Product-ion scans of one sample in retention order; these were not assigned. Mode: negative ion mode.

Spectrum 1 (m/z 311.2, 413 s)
126.9(117) / 311.2(1000)

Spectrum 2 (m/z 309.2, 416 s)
309.2(1000)

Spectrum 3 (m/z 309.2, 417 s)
309.2(1000)

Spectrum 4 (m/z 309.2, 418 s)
309.2(1000)

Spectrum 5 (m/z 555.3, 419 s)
126.9(298) / 555.3(1000)

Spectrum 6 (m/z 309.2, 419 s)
309.2(1000)

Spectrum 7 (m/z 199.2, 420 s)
199.2(1000)

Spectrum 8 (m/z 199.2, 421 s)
199.2(1000)

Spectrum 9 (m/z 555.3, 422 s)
126.9(77) / 555.3(1000)

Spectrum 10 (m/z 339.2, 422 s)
339.2(1000)

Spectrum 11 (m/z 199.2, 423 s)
199.2(1000)

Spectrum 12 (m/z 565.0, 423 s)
126.9(547) / 255.2(663) / 256.2(484) / 419.1(610) / 455.1(400) /
491.1(1000) / 493.1(705) / 493.1(642) / 527.1(505) / 529.1(463) /
530.1(621) / 565.0(937)

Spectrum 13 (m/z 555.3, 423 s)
225.0(61) / 555.3(1000)

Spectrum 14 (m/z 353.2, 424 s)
353.2(1000)

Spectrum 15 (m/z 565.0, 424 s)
116.9(266) / 119.0(288) / 126.9(417) / 253.1(338) / 255.2(1000) /
257.2(396) / 419.1(302) / 455.1(950) / 491.1(338) / 493.1(712) /
527.1(302) / 565.0(727)

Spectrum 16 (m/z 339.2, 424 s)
277.2(85) / 339.2(1000)

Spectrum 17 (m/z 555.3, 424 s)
126.9(106) / 555.3(1000)

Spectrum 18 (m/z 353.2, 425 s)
353.2(1000) / 353.2(110)

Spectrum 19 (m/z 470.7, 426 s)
126.9(397) / 470.7(1000)

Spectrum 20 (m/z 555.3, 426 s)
225.0(64) / 555.3(1000)

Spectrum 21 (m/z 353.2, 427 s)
353.2(1000) / 353.2(161)

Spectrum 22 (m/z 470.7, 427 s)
126.9(1000) / 470.7(891)

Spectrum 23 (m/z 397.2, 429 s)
397.2(1000)

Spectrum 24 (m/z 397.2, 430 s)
123.0(157) / 397.2(1000)

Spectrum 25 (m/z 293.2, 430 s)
221.2(351) / 293.2(1000)

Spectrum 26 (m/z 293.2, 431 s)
126.9(199) / 293.2(1000)

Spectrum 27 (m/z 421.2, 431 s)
292.1(840) / 421.2(1000)

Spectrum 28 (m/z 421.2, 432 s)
421.2(1000)

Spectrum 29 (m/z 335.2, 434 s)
209.2(1000) / 335.2(744)

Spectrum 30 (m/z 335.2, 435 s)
191.1(567) / 209.2(1000) / 253.1(629)

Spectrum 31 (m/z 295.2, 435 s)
295.2(1000)

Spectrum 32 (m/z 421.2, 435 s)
412.3(314) / 421.2(1000)

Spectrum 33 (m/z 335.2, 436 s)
209.2(1000) / 210.2(617) / 228.9(683)

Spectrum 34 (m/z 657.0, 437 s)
126.9(686) / 539.1(524) / 577.0(545) / 579.0(350) / 623.0(301) /
657.0(1000)

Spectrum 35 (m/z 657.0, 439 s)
126.9(875) / 539.1(305) / 539.1(288) / 541.1(260) / 577.0(237) /
621.0(277) / 657.0(1000)

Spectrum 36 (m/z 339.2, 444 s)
105.7(168) / 339.2(1000)

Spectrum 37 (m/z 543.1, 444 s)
309.2(787) / 433.1(989) / 434.1(1000) / 469.1(562) / 507.1(517)

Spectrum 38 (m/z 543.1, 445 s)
116.9(968) / 126.9(984) / 433.1(619) / 471.1(1000)

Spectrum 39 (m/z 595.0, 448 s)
126.9(198) / 253.1(263) / 301.2(1000) / 485.1(104) / 486.1(109) /
521.1(144) / 521.1(127) / 523.1(117) / 557.1(206) / 559.0(164) /
559.1(285) / 560.1(189) / 561.1(124) / 593.0(92) / 595.0(568)

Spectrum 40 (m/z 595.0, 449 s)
114.9(107) / 253.1(249) / 301.2(1000) / 328.0(74) / 359.2(74) /
521.1(196) / 523.1(116) / 557.1(145) / 559.0(77) / 559.1(200) /
561.1(105) / 593.0(86) / 595.0(338)

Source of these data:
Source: Asparagopsis taxiformis
Mass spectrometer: Bruker timsTOF
Material: gametophyte thalli
Time: Spring
Sampling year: 2023
Sample: chromatography: Reversed phase; Phenomenex Kinetex C18 (50 x 2.1mm,1.7um); site: Shikmona
Project: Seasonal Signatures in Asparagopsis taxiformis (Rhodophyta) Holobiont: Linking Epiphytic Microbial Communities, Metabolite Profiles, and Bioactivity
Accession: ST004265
